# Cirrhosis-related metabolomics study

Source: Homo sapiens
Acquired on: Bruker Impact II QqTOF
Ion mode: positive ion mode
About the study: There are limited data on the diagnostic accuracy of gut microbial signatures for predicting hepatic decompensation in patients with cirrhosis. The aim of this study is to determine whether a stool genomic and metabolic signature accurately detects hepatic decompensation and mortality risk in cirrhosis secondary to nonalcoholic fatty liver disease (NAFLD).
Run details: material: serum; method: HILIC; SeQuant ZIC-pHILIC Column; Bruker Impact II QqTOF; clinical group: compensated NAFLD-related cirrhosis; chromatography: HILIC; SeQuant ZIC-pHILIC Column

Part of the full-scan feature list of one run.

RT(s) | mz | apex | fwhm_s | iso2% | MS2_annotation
74 | 492.324 | 3.9e4 | 10 | 7 |
74 | 475.297 | 1.2e4 | 10 | 5 |
74 | 369.351 | 4.6e3 | 9 | - |
79 | 330.210 | 4.2e3 | 10 | - |
79 | 344.226 | 3.9e3 | 14 | - |
84 | 288.232 | 2.8e3 | 11 | - |
90 | 410.267 | 5.3e4 | 14 | 4 |
90 | 438.298 | 1.9e4 | 12 | 7 | C21H45NO6P+
90 | 393.240 | 1.6e4 | 14 | - | C19H38O6P+
90 | 436.283 | 1.3e4 | 12 | - |
90 | 434.267 | 6.3e3 | 14 | - | C21H41NO6P+
90 | 482.267 | 4.7e3 | 15 | - |
90 | 785.474 | 4.3e3 | 9 | - |
90 | 421.272 | 4.2e3 | 14 | - |
90 | 802.501 | 3.8e3 | 12 | - |
90 | 458.267 | 3.6e3 | 12 | - |
93 | 422.303 | 2.7e3 | 14 | - |
103 | 223.074 | 4.9e4 | 18 | 6 |
103 | 428.116 | 2.0e4 | 15 | 13 |
103 | 633.157 | 1.0e4 | 15 | 22 |
103 | 838.196 | 7.2e3 | 15 | 33 |
104 | 411.089 | 5.0e3 | 15 | - |
107 | 680.480 | 8.2e4 | 12 | 23 |
107 | 206.047 | 3.8e4 | 20 | 5 |
107 | 663.453 | 2.7e4 | 12 | 13 |
113 | 393.286 | 4.0e4 | 21 | - |
113 | 587.424 | 1.8e4 | 15 | - |
113 | 507.369 | 1.5e4 | 18 | - |
113 | 536.390 | 1.5e4 | 18 | - |
113 | 616.444 | 1.4e4 | 18 | - |
113 | 514.376 | 1.4e4 | 15 | - |
113 | 565.411 | 1.3e4 | 15 | - |
113 | 376.259 | 1.2e4 | 18 | - |
113 | 478.348 | 1.0e4 | 18 | - |
113 | 594.431 | 9.8e3 | 15 | - |
113 | 485.355 | 9.4e3 | 18 | - |
113 | 543.397 | 9.2e3 | 15 | - |
113 | 667.476 | 8.7e3 | 21 | - |
113 | 456.336 | 7.9e3 | 15 | - |
113 | 572.419 | 7.4e3 | 12 | - |
113 | 492.364 | 7.2e3 | 15 | - |
113 | 463.342 | 6.6e3 | 15 | - |
113 | 623.451 | 6.2e3 | 12 | - |
113 | 521.385 | 5.6e3 | 12 | - |
113 | 595.495 | 4.9e3 | 21 | - |
113 | 614.535 | 4.9e3 | 18 | - |
113 | 696.496 | 4.8e3 | 23 | - |
113 | 577.483 | 4.2e3 | 21 | - |
113 | 470.351 | 4.1e3 | 12 | - |
113 | 550.405 | 4.0e3 | 12 | - |
113 | 434.321 | 3.9e3 | 12 | - |
113 | 499.371 | 3.4e3 | 12 | - |
113 | 601.435 | 3.3e3 | 12 | - |
116 | 602.429 | 2.6e4 | 21 | - |
116 | 631.450 | 2.4e4 | 18 | - |
116 | 558.403 | 2.3e4 | 18 | - |
116 | 580.416 | 2.3e4 | 18 | - |
116 | 646.455 | 2.2e4 | 23 | - |
116 | 624.443 | 2.1e4 | 18 | - |
116 | 653.463 | 2.0e4 | 18 | - |
116 | 595.422 | 2.0e4 | 18 | - |
116 | 609.437 | 2.0e4 | 18 | - |
116 | 573.408 | 2.0e4 | 18 | - |
116 | 551.396 | 1.9e4 | 18 | - |
116 | 660.470 | 1.9e4 | 21 | - |
116 | 697.489 | 1.8e4 | 18 | - |
116 | 529.382 | 1.7e4 | 18 | - |
116 | 544.387 | 1.6e4 | 20 | - |
116 | 638.457 | 1.5e4 | 18 | - |
116 | 500.361 | 1.3e4 | 21 | - |
116 | 566.402 | 1.3e4 | 18 | - |
116 | 522.375 | 1.2e4 | 15 | - |
116 | 733.517 | 1.2e4 | 20 | - |
116 | 682.985 | 1.2e4 | 21 | - |
116 | 689.490 | 1.2e4 | 21 | - |
116 | 711.504 | 1.1e4 | 21 | - |
116 | 537.382 | 8.0e3 | 20 | - |
116 | 645.464 | 7.9e3 | 18 | - |
116 | 493.354 | 7.8e3 | 21 | - |
116 | 338.342 | 7.8e3 | 18 | - |
116 | 718.509 | 7.5e3 | 23 | - |
116 | 317.269 | 7.2e3 | 21 | - |
116 | 740.524 | 6.1e3 | 18 | - |
116 | 281.247 | 6.1e3 | 23 | - |
116 | 612.519 | 6.0e3 | 18 | - |
116 | 113.059 | 5.9e3 | 29 | - |
116 | 471.341 | 5.8e3 | 18 | - |
116 | 304.176 | 5.4e3 | 15 | - |
116 | 864.618 | 5.1e3 | 12 | - |
116 | 763.037 | 5.1e3 | 26 | - |
116 | 769.539 | 4.9e3 | 38 | - |
116 | 908.639 | 4.9e3 | 26 | - |
116 | 267.172 | 4.3e3 | 12 | - |
116 | 449.327 | 4.3e3 | 15 | - |
116 | 553.725 | 3.6e3 | 15 | - |
116 | 287.149 | 3.4e3 | 12 | - |
116 | 442.324 | 3.0e3 | 18 | - |
116 | 427.314 | 2.7e3 | 12 | - |
119 | 675.476 | 2.1e4 | 18 | - |
119 | 690.483 | 2.0e4 | 23 | - |
